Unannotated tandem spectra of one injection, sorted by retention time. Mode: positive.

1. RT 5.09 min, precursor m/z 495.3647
| m/z | rel. int. |
|---|---|
| 125.0609 | 14 |
| 153.0546 | 26 |
| 217.0248 | 4 |
| 375.3285 | 4 |
| 413.2596 | 4 |
| 419.3521 | 100 |
| 495.3671 | 85 |

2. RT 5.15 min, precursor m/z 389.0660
| m/z | rel. int. |
|---|---|
| 116.9681 | 28 |
| 134.9781 | 4 |
| 195.0363 | 100 |
| 371.0538 | 22 |
| 389.0671 | 7 |

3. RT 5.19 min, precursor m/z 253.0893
| m/z | rel. int. |
|---|---|
| 59.0631 | 45 |
| 116.9683 | 78 |
| 134.9793 | 6 |
| 195.0367 | 100 |
| 253.0921 | 9 |

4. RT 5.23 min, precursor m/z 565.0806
| m/z | rel. int. |
|---|---|
| 116.9683 | 4 |
| 195.0367 | 30 |
| 329.0069 | 14 |
| 371.0545 | 100 |
| 565.0783 | 11 |

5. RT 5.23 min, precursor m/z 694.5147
| m/z | rel. int. |
|---|---|
| 280.2625 | 2 |
| 346.0136 | 2 |
| 448.7717 | 2 |
| 474.4444 | 2 |
| 474.4698 | 6 |
| 492.4758 | 8 |
| 579.5356 | 26 |
| 624.4061 | 1 |
| 654.3895 | 1 |
| 654.4108 | 2 |
| 654.4271 | 4 |
| 664.9815 | 12 |
| 694.5176 | 100 |

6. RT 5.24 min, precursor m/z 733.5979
| m/z | rel. int. |
|---|---|
| 184.0731 | 30 |
| 675.5432 | 100 |
| 733.5978 | 15 |

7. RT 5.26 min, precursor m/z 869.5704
| m/z | rel. int. |
|---|---|
| 184.0732 | 24 |
| 675.5415 | 100 |
| 869.5764 | 19 |

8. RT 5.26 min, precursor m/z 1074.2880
| m/z | rel. int. |
|---|---|
| 514.4593 | 10 |
| 638.4592 | 20 |
| 697.5256 | 76 |
| 697.5602 | 4 |
| 776.4976 | 4 |
| 782.4988 | 10 |
| 1043.2821 | 13 |
| 1074.2758 | 100 |

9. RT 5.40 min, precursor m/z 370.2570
| m/z | rel. int. |
|---|---|
| 86.0982 | 5 |
| 118.9198 | 5 |
| 136.9269 | 2 |
| 162.9467 | 20 |
| 180.9606 | 2 |
| 184.0778 | 1 |
| 222.0183 | 5 |
| 240.0317 | 3 |
| 262.2517 | 16 |
| 266.1531 | 1 |
| 348.2279 | 2 |
| 353.3281 | 2 |
| 361.2536 | 33 |
| 370.2583 | 100 |

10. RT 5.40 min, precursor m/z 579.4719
| m/z | rel. int. |
|---|---|
| 59.0614 | 18 |
| 101.0599 | 6 |
| 221.1563 | 5 |
| 315.9947 | 9 |
| 429.3740 | 10 |
| 445.3530 | 18 |
| 445.3812 | 25 |
| 503.4145 | 35 |
| 516.4775 | 5 |
| 521.4224 | 16 |
| 526.4755 | 11 |
| 579.4734 | 100 |

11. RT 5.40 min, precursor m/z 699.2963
| m/z | rel. int. |
|---|---|
| 184.0778 | 100 |
| 640.4603 | 93 |
| 664.4677 | 32 |
| 679.5042 | 32 |
| 697.5425 | 97 |

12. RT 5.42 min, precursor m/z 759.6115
| m/z | rel. int. |
|---|---|
| 184.0740 | 33 |
| 701.5600 | 100 |

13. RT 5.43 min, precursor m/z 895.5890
| m/z | rel. int. |
|---|---|
| 184.0748 | 18 |
| 701.5587 | 100 |
| 895.5835 | 17 |

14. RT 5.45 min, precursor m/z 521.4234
| m/z | rel. int. |
|---|---|
| 59.0629 | 35 |
| 116.9702 | 4 |
| 184.0767 | 7 |
| 195.0354 | 29 |
| 327.2863 | 15 |
| 370.0291 | 4 |
| 403.3540 | 15 |
| 429.3651 | 17 |
| 444.3580 | 5 |
| 445.3672 | 61 |
| 485.3997 | 6 |
| 503.4030 | 32 |
| 504.3064 | 10 |
| 521.4247 | 100 |

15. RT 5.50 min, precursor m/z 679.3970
| m/z | rel. int. |
|---|---|
| 59.0625 | 28 |
| 184.0731 | 100 |
| 185.0756 | 19 |
| 621.3494 | 18 |

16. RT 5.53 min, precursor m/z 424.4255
| m/z | rel. int. |
|---|---|
| 59.0627 | 100 |
| 149.0251 | 7 |
| 239.1453 | 8 |
| 355.2516 | 6 |
| 364.1942 | 5 |
| 364.2570 | 16 |
| 364.7608 | 6 |
| 407.3345 | 5 |
| 407.3936 | 5 |
| 424.4235 | 50 |

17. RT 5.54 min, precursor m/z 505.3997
| m/z | rel. int. |
|---|---|
| 59.0623 | 100 |
| 445.3708 | 12 |
| 447.3742 | 5 |
| 505.4060 | 78 |

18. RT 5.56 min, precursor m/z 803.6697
| m/z | rel. int. |
|---|---|
| 184.0725 | 29 |
| 575.4915 | 2 |
| 598.4912 | 2 |
| 619.4653 | 3 |
| 620.4650 | 8 |
| 704.5301 | 2 |
| 711.5449 | 2 |
| 743.4458 | 3 |
| 744.4283 | 2 |
| 744.4586 | 6 |
| 772.4989 | 2 |
| 785.6357 | 2 |
| 786.4955 | 2 |
| 803.6606 | 100 |

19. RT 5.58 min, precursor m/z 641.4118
| m/z | rel. int. |
|---|---|
| 116.9684 | 5 |
| 195.0359 | 100 |
| 253.0891 | 7 |
| 371.0531 | 20 |
| 389.0677 | 11 |
| 641.4031 | 8 |

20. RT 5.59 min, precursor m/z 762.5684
| m/z | rel. int. |
|---|---|
| 184.0731 | 20 |
| 704.5190 | 100 |
| 762.5582 | 20 |

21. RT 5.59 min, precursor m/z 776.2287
| m/z | rel. int. |
|---|---|
| 184.0735 | 33 |
| 185.0743 | 5 |
| 223.0632 | 8 |
| 281.0537 | 15 |
| 297.0792 | 6 |
| 341.0142 | 21 |
| 355.0687 | 46 |
| 371.1006 | 38 |
| 429.0876 | 21 |
| 445.1206 | 26 |
| 503.1028 | 9 |
| 519.1320 | 7 |
| 741.1971 | 19 |
| 776.2227 | 100 |

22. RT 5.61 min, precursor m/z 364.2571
| m/z | rel. int. |
|---|---|
| 104.1117 | 3 |
| 116.9683 | 4 |
| 118.9210 | 5 |
| 136.9307 | 4 |
| 162.9475 | 17 |
| 180.9550 | 3 |
| 222.0168 | 2 |
| 239.1403 | 4 |
| 240.0272 | 6 |
| 250.2564 | 20 |
| 250.2671 | 3 |
| 355.2506 | 20 |
| 355.2701 | 8 |
| 364.2570 | 100 |

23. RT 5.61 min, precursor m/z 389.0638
| m/z | rel. int. |
|---|---|
| 116.9683 | 30 |
| 134.9797 | 4 |
| 195.0364 | 100 |
| 371.0568 | 22 |
| 389.0640 | 8 |

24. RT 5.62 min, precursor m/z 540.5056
| m/z | rel. int. |
|---|---|
| 59.0588 | 17 |
| 59.0643 | 11 |
| 89.0576 | 10 |
| 133.0839 | 60 |
| 195.0356 | 20 |
| 327.2041 | 100 |
| 523.4131 | 33 |

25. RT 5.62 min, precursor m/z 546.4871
| m/z | rel. int. |
|---|---|
| 100.1130 | 100 |
| 528.3601 | 5 |
| 546.4805 | 85 |

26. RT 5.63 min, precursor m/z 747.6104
| m/z | rel. int. |
|---|---|
| 184.0733 | 37 |
| 689.5582 | 100 |
| 747.6067 | 43 |

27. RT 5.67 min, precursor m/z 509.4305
| m/z | rel. int. |
|---|---|
| 59.0634 | 43 |
| 177.0924 | 5 |
| 195.0383 | 6 |
| 265.1860 | 7 |
| 307.2242 | 5 |
| 380.1705 | 5 |
| 390.9759 | 12 |
| 391.3146 | 7 |
| 448.9920 | 25 |
| 449.0196 | 25 |
| 451.3716 | 12 |
| 451.3972 | 13 |
| 491.4699 | 6 |
| 509.4299 | 100 |

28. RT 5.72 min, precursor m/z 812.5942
| m/z | rel. int. |
|---|---|
| 184.0733 | 15 |
| 754.5336 | 100 |
| 812.5907 | 32 |

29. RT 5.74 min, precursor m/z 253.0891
| m/z | rel. int. |
|---|---|
| 59.0631 | 40 |
| 116.9681 | 64 |
| 134.9788 | 6 |
| 195.0365 | 100 |
| 253.0890 | 11 |

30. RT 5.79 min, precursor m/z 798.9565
| m/z | rel. int. |
|---|---|
| 59.0651 | 5 |
| 184.0734 | 100 |
| 217.0207 | 36 |
| 411.0467 | 37 |
| 411.0674 | 15 |
| 587.0518 | 17 |
| 605.0660 | 15 |
| 613.5367 | 17 |
| 615.5117 | 5 |
| 618.5906 | 7 |
| 780.5347 | 8 |
| 780.5643 | 6 |

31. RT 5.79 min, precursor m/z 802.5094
| m/z | rel. int. |
|---|---|
| 219.1750 | 100 |
| 220.1783 | 51 |
| 785.5309 | 26 |

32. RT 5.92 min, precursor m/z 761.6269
| m/z | rel. int. |
|---|---|
| 184.0738 | 31 |
| 703.5732 | 100 |
| 761.6260 | 12 |

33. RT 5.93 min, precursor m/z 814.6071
| m/z | rel. int. |
|---|---|
| 184.0734 | 14 |
| 756.5511 | 100 |
| 814.6026 | 18 |

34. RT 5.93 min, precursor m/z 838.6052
| m/z | rel. int. |
|---|---|
| 184.0735 | 13 |
| 780.5509 | 100 |
| 838.6049 | 13 |

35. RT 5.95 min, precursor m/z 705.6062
| m/z | rel. int. |
|---|---|
| 184.0737 | 100 |
| 185.0766 | 41 |
| 186.0780 | 19 |
| 687.5682 | 6 |

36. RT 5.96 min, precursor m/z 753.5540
| m/z | rel. int. |
|---|---|
| 184.0720 | 69 |
| 542.4905 | 20 |
| 619.4668 | 13 |
| 620.4811 | 13 |
| 666.4787 | 24 |
| 667.4974 | 15 |
| 703.5760 | 43 |
| 704.5681 | 32 |
| 725.5534 | 43 |
| 725.5920 | 8 |
| 726.5620 | 44 |
| 743.4484 | 11 |
| 744.4705 | 8 |
| 753.5630 | 100 |

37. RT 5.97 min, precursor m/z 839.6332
| m/z | rel. int. |
|---|---|
| 184.0735 | 12 |
| 780.5513 | 9 |
| 781.5552 | 100 |

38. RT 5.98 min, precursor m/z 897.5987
| m/z | rel. int. |
|---|---|
| 184.0732 | 19 |
| 703.5742 | 100 |
| 897.6006 | 18 |

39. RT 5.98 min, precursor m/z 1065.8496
| m/z | rel. int. |
|---|---|
| 184.0719 | 11 |
| 666.4832 | 13 |
| 703.5731 | 100 |
| 704.5773 | 8 |
| 725.5543 | 65 |
| 1065.8452 | 28 |

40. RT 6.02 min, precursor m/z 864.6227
| m/z | rel. int. |
|---|---|
| 184.0734 | 11 |
| 806.5694 | 100 |
| 864.6221 | 15 |

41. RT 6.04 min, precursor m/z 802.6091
| m/z | rel. int. |
|---|---|
| 184.0732 | 16 |
| 619.4691 | 13 |
| 743.4582 | 13 |
| 744.5529 | 100 |

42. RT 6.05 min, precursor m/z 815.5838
| m/z | rel. int. |
|---|---|
| 184.0732 | 14 |
| 756.5498 | 8 |
| 757.5565 | 100 |

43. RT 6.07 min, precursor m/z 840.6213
| m/z | rel. int. |
|---|---|
| 184.0732 | 12 |
| 782.5658 | 100 |
| 840.6171 | 17 |

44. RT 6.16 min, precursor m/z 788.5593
| m/z | rel. int. |
|---|---|
| 184.0738 | 18 |
| 603.5331 | 7 |
| 647.4997 | 4 |
| 728.5517 | 5 |
| 729.4807 | 3 |
| 729.5875 | 2 |
| 730.5925 | 32 |
| 788.5552 | 100 |

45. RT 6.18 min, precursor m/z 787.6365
| m/z | rel. int. |
|---|---|
| 184.0724 | 36 |
| 727.5762 | 11 |
| 728.4619 | 9 |
| 729.5859 | 100 |

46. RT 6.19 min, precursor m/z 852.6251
| m/z | rel. int. |
|---|---|
| 184.0732 | 12 |
| 794.5665 | 100 |
| 852.6154 | 29 |

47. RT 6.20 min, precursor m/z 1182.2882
| m/z | rel. int. |
|---|---|
| 184.0734 | 14 |
| 729.5827 | 46 |
| 730.5793 | 16 |
| 732.5587 | 12 |
| 751.5635 | 54 |
| 752.5649 | 38 |
| 754.5253 | 14 |
| 804.5402 | 30 |
| 806.5518 | 35 |
| 806.5749 | 40 |
| 807.5723 | 37 |
| 828.5463 | 100 |
| 829.5528 | 49 |
| 1122.5302 | 15 |

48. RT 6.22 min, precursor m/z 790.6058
| m/z | rel. int. |
|---|---|
| 184.0738 | 17 |
| 732.5516 | 100 |

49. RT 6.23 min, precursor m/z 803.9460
| m/z | rel. int. |
|---|---|
| 184.0738 | 75 |
| 185.0759 | 8 |
| 745.5560 | 20 |
| 782.5688 | 100 |
| 783.5701 | 99 |
| 784.5779 | 15 |

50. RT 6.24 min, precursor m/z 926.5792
| m/z | rel. int. |
|---|---|
| 184.0741 | 11 |
| 732.5529 | 100 |
| 926.5768 | 26 |

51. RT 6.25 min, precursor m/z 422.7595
| m/z | rel. int. |
|---|---|
| 86.0965 | 4 |
| 367.1952 | 100 |
| 368.2007 | 6 |
| 419.2576 | 6 |
| 422.7637 | 29 |

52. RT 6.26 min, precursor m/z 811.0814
| m/z | rel. int. |
|---|---|
| 124.9979 | 5 |
| 184.0724 | 100 |
| 185.0762 | 32 |
| 186.0752 | 14 |
| 187.0808 | 5 |
| 496.3349 | 6 |
| 623.4943 | 7 |
| 752.5500 | 18 |
| 753.5454 | 7 |
| 782.5482 | 10 |
| 806.5651 | 63 |
| 806.6227 | 5 |

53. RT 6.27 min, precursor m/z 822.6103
| m/z | rel. int. |
|---|---|
| 184.0728 | 25 |
| 763.4440 | 5 |
| 764.5560 | 100 |

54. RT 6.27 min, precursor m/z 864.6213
| m/z | rel. int. |
|---|---|
| 184.0728 | 11 |
| 806.5668 | 100 |
| 864.6193 | 14 |

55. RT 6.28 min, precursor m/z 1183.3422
| m/z | rel. int. |
|---|---|
| 184.0764 | 15 |
| 717.5971 | 14 |
| 758.5685 | 20 |
| 765.5522 | 12 |
| 766.5681 | 51 |
| 767.5740 | 53 |
| 768.5905 | 13 |
| 780.5472 | 25 |
| 782.5698 | 100 |
| 783.5696 | 62 |
| 784.5673 | 13 |
| 804.5458 | 53 |
| 806.5521 | 11 |
| 807.5495 | 11 |

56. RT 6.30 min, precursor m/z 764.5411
| m/z | rel. int. |
|---|---|
| 184.0732 | 14 |
| 579.5331 | 28 |
| 623.5016 | 100 |
| 764.5377 | 87 |

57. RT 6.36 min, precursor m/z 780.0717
| m/z | rel. int. |
|---|---|
| 184.0737 | 62 |
| 185.0759 | 8 |
| 597.4848 | 11 |
| 721.4769 | 13 |
| 758.5691 | 68 |
| 759.5721 | 100 |
| 760.5759 | 48 |

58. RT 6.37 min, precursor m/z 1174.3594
| m/z | rel. int. |
|---|---|
| 184.0730 | 21 |
| 758.5695 | 94 |
| 759.5766 | 21 |
| 760.5834 | 7 |
| 780.5503 | 12 |
| 781.5550 | 12 |
| 782.5704 | 100 |
| 783.5702 | 44 |
| 784.5728 | 12 |
| 806.5588 | 12 |
| 807.5754 | 10 |
| 808.5831 | 66 |
| 831.5648 | 6 |
| 832.5909 | 12 |

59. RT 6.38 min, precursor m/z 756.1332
| m/z | rel. int. |
|---|---|
| 184.0731 | 100 |
| 185.0777 | 8 |
| 733.5392 | 4 |

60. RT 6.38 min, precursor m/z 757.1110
| m/z | rel. int. |
|---|---|
| 184.0729 | 100 |
| 185.0753 | 10 |
| 186.0839 | 5 |
| 696.4868 | 5 |
| 732.5491 | 6 |
| 754.5416 | 7 |

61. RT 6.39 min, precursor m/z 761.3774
| m/z | rel. int. |
|---|---|
| 184.0732 | 100 |
| 185.0761 | 44 |
| 186.0777 | 31 |
| 759.1329 | 5 |

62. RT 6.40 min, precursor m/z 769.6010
| m/z | rel. int. |
|---|---|
| 184.0728 | 5 |
| 579.5330 | 12 |
| 580.5371 | 100 |
| 752.5504 | 6 |
| 758.5685 | 17 |

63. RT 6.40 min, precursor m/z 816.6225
| m/z | rel. int. |
|---|---|
| 184.0730 | 15 |
| 758.5667 | 100 |
| 816.6202 | 13 |

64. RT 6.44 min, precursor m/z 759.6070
| m/z | rel. int. |
|---|---|
| 86.0980 | 4 |
| 125.0004 | 10 |
| 184.0733 | 100 |
| 184.9632 | 7 |
| 185.0759 | 39 |
| 497.3429 | 5 |
| 757.1347 | 21 |

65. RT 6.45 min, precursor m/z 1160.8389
| m/z | rel. int. |
|---|---|
| 184.0733 | 17 |
| 721.4827 | 7 |
| 746.5674 | 10 |
| 758.5704 | 100 |
| 759.5711 | 35 |
| 770.5680 | 7 |
| 780.5462 | 80 |
| 781.5547 | 36 |
| 782.5663 | 52 |
| 783.5694 | 19 |
| 784.5882 | 12 |
| 804.5547 | 32 |
| 805.5563 | 20 |
| 1160.8347 | 57 |

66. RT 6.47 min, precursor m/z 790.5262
| m/z | rel. int. |
|---|---|
| 184.0733 | 100 |
| 605.5503 | 78 |
| 649.5181 | 38 |
| 732.5553 | 5 |

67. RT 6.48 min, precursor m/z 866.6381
| m/z | rel. int. |
|---|---|
| 184.0728 | 11 |
| 808.5828 | 100 |
| 866.6345 | 16 |

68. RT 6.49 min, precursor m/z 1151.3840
| m/z | rel. int. |
|---|---|
| 184.0728 | 16 |
| 758.5659 | 100 |
| 759.5710 | 99 |
| 760.5793 | 27 |
| 784.5829 | 53 |
| 785.5872 | 43 |
| 786.5893 | 12 |

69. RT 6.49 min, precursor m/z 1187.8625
| m/z | rel. int. |
|---|---|
| 184.0728 | 23 |
| 747.5746 | 10 |
| 758.5724 | 43 |
| 759.5689 | 28 |
| 782.5666 | 32 |
| 783.5784 | 12 |
| 784.5826 | 91 |
| 785.5837 | 43 |
| 786.5955 | 9 |
| 806.5698 | 35 |
| 807.5687 | 18 |
| 808.5854 | 100 |
| 809.5818 | 38 |
| 1187.8721 | 14 |

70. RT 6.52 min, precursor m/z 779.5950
| m/z | rel. int. |
|---|---|
| 184.0728 | 66 |
| 185.0751 | 6 |
| 638.5193 | 20 |
| 758.5660 | 100 |
| 759.5717 | 29 |

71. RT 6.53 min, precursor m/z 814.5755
| m/z | rel. int. |
|---|---|
| 184.0723 | 12 |
| 628.5403 | 2 |
| 629.5444 | 12 |
| 631.5078 | 2 |
| 747.4828 | 1 |
| 754.4602 | 1 |
| 755.4880 | 5 |
| 756.5593 | 7 |
| 756.5881 | 4 |
| 784.5822 | 2 |
| 785.5832 | 1 |
| 808.5900 | 2 |
| 809.5935 | 1 |
| 814.5775 | 100 |

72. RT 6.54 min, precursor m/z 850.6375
| m/z | rel. int. |
|---|---|
| 184.0728 | 15 |
| 792.5831 | 100 |

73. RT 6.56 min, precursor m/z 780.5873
| m/z | rel. int. |
|---|---|
| 184.0733 | 79 |
| 575.5027 | 4 |
| 597.4822 | 20 |
| 721.4748 | 24 |
| 758.5679 | 100 |
| 759.5725 | 83 |

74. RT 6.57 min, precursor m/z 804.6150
| m/z | rel. int. |
|---|---|
| 184.0734 | 34 |
| 621.4846 | 9 |
| 745.4781 | 10 |
| 746.5673 | 100 |
| 782.5634 | 11 |
| 783.5716 | 9 |
| 784.5825 | 48 |

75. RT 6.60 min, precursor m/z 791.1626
| m/z | rel. int. |
|---|---|
| 184.0733 | 100 |
| 185.0779 | 8 |
| 605.5456 | 12 |
| 606.5563 | 17 |
| 650.5165 | 5 |
| 732.6049 | 14 |
| 733.6080 | 4 |
| 784.5823 | 6 |
| 785.5804 | 5 |

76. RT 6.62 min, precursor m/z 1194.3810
| m/z | rel. int. |
|---|---|
| 184.0739 | 8 |
| 784.5820 | 100 |
| 785.5848 | 90 |
| 786.5886 | 28 |
| 796.5831 | 7 |
| 806.5662 | 4 |
| 808.5828 | 9 |

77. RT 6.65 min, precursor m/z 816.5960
| m/z | rel. int. |
|---|---|
| 184.0732 | 27 |
| 758.5679 | 100 |
| 816.5912 | 93 |

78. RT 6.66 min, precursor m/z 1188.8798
| m/z | rel. int. |
|---|---|
| 184.0742 | 21 |
| 758.5714 | 12 |
| 766.5681 | 34 |
| 767.5604 | 11 |
| 772.5795 | 15 |
| 773.5949 | 12 |
| 784.5820 | 100 |
| 785.5866 | 77 |
| 786.5913 | 16 |
| 792.5844 | 22 |
| 793.5938 | 12 |
| 808.5790 | 53 |
| 809.5889 | 28 |
| 810.5994 | 24 |

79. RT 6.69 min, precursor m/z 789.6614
| m/z | rel. int. |
|---|---|
| 184.0722 | 39 |
| 606.4933 | 7 |
| 730.4843 | 33 |
| 731.6033 | 100 |
| 772.5858 | 8 |
| 784.5849 | 7 |

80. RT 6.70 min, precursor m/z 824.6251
| m/z | rel. int. |
|---|---|
| 184.0729 | 16 |
| 766.5723 | 100 |
| 824.6151 | 33 |

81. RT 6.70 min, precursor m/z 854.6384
| m/z | rel. int. |
|---|---|
| 184.0724 | 11 |
| 796.5821 | 100 |
| 854.6301 | 21 |

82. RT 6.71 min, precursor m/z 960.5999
| m/z | rel. int. |
|---|---|
| 184.0727 | 11 |
| 766.5711 | 100 |
| 960.5991 | 24 |

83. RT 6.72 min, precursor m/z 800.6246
| m/z | rel. int. |
|---|---|
| 184.0739 | 18 |
| 742.5732 | 100 |
| 800.6152 | 29 |

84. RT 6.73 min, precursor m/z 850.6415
| m/z | rel. int. |
|---|---|
| 184.0732 | 13 |
| 792.5877 | 100 |
| 850.6374 | 20 |

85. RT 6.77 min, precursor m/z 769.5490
| m/z | rel. int. |
|---|---|
| 184.0733 | 100 |
| 185.0767 | 22 |
| 760.5839 | 94 |
| 761.5871 | 77 |
| 767.1172 | 4 |

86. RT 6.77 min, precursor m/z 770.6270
| m/z | rel. int. |
|---|---|
| 184.0736 | 100 |
| 185.0765 | 27 |
| 186.0774 | 10 |
| 760.5818 | 24 |
| 761.5868 | 47 |
| 762.5887 | 46 |
| 763.5918 | 18 |

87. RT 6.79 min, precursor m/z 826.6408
| m/z | rel. int. |
|---|---|
| 184.0732 | 14 |
| 768.5894 | 100 |
| 826.6376 | 18 |

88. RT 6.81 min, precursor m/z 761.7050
| m/z | rel. int. |
|---|---|
| 86.0979 | 4 |
| 125.0000 | 11 |
| 184.0729 | 100 |
| 184.8500 | 4 |
| 184.9625 | 7 |
| 185.0754 | 40 |
| 497.3418 | 5 |
| 759.1427 | 22 |

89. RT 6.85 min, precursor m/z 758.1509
| m/z | rel. int. |
|---|---|
| 184.0735 | 100 |

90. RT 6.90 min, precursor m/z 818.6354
| m/z | rel. int. |
|---|---|
| 184.0744 | 18 |
| 760.5834 | 100 |
| 810.5986 | 5 |

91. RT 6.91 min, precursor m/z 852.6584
| m/z | rel. int. |
|---|---|
| 184.0737 | 13 |
| 794.6016 | 100 |
| 852.6516 | 13 |

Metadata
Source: Homo sapiens
Study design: Fasted plasma from bipolar disorder patients and healthy controls was profiled by lipidomics after a 7-day diet journaling period. The aim is to find differences in lipid concentrations between bipolar and control subjects while correcting for diet, age, gender and medication.
Material: fasted plasma
Method: positive mode QTOF
Clinical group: healthy control
Study: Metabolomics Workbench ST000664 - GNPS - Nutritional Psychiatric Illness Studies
